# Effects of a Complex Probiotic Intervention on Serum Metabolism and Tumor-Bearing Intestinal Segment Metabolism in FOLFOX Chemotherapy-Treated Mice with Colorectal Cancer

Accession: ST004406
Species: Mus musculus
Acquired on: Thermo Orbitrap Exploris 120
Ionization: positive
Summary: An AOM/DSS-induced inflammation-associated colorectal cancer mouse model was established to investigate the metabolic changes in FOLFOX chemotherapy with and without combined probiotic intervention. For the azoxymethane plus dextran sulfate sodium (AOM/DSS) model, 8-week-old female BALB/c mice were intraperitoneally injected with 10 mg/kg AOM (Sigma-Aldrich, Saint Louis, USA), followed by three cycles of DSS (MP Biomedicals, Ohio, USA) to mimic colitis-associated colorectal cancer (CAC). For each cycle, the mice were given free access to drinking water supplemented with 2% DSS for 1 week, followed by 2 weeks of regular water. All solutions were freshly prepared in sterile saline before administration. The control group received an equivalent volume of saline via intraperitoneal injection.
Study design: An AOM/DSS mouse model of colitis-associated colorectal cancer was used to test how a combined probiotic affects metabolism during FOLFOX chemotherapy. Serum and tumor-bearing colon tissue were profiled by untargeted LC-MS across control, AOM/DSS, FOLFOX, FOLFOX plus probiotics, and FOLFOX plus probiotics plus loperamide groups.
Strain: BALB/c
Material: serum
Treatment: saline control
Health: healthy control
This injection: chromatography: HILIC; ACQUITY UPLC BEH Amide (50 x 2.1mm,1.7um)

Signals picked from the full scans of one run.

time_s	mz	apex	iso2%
154	619.286	1.3e6	-
154	762.382	1.1e6	-
154	191.081	1.1e6	-
154	175.119	8.0e5	-
154	614.330	7.9e5	-
154	635.259	5.9e5	-
154	337.274	3.8e5	-
154	375.098	2.5e5	-
154	260.053	2.3e5	-
154	358.207	1.9e5	-
154	359.125	1.8e5	-
154	176.071	1.6e5	-
154	302.064	1.0e5	-
154	446.135	9.9e4	-
154	156.077	9.5e4	-
154	144.081	9.1e4	-
154	386.124	6.0e4	-
155	345.087	1.4e6	-
155	555.293	8.1e5	-
155	369.112	5.5e5	-
155	103.054	4.9e5	-
155	264.054	4.6e5	-
155	149.060	3.5e5	-
155	282.027	3.3e5	-
155	210.050	3.1e5	-
155	131.049	2.8e5	-
155	248.077	2.6e5	-
155	518.213	2.1e5	-
155	245.059	2.1e5	-
155	256.118	1.8e5	-
155	104.080	1.8e5	-
155	167.083	1.4e5	-
155	173.081	1.2e5	-
155	284.022	1.1e5	-
155	286.036	1.0e5	-
155	229.037	9.0e4	-
155	261.217	6.7e5	-
155	549.175	1.2e5	-
155	147.117	9.6e4	-
155	612.183	7.8e4	-
155	213.064	7.1e4	-
156	243.183	2.8e6	31
156	270.202	2.6e6	-
156	265.035	1.4e5	-
156	333.171	7.7e4	-
156	113.163	7.4e4	-
156	430.105	7.2e4	-
156	624.236	5.6e4	-
157	170.060	6.3e5	-
157	146.060	5.8e5	-
157	243.053	5.3e5	-
157	207.207	4.6e5	-
157	335.128	2.8e5	-
157	249.061	2.5e5	-
157	374.139	2.1e5	-
157	408.123	1.7e5	-
157	447.134	1.1e5	-
157	303.065	1.1e5	-
157	353.100	7.9e4	-
157	319.153	7.4e4	-
157	134.114	5.8e4	-
157	198.974	4.3e5	-
157	155.010	3.3e5	-
157	342.170	2.1e5	-
157	345.188	1.8e5	-
157	133.099	1.7e5	-
157	214.948	1.3e5	-
157	232.103	1.0e5	-
157	251.061	8.9e4	-
157	319.116	8.7e4	-
157	148.133	7.2e4	-
157	615.486	6.9e4	-
157	159.092	6.5e4	-
157	253.056	6.3e4	-
157	226.091	5.7e4	-
157	541.450	5.4e4	-
158	140.068	2.9e6	-
158	233.089	8.9e4	-
158	644.494	6.0e4	-
159	247.201	2.8e6	-
159	104.103	1.6e6	-
159	220.118	1.5e6	-
159	230.242	1.4e6	-
159	104.103	1.4e6	-
159	216.054	7.8e5	-
159	104.114	4.9e5	-
159	222.183	3.5e5	-
159	148.114	3.0e5	-
159	167.048	2.1e5	-
159	104.134	2.1e5	-
159	242.100	1.8e5	-
159	202.107	1.6e5	-
159	234.027	1.6e5	-
159	192.065	1.2e5	-
159	184.097	8.6e4	-
159	441.240	7.5e4	-
159	321.111	6.2e4	-
159	261.181	1.9e6	-
159	244.221	1.3e6	-
159	266.203	1.0e6	-
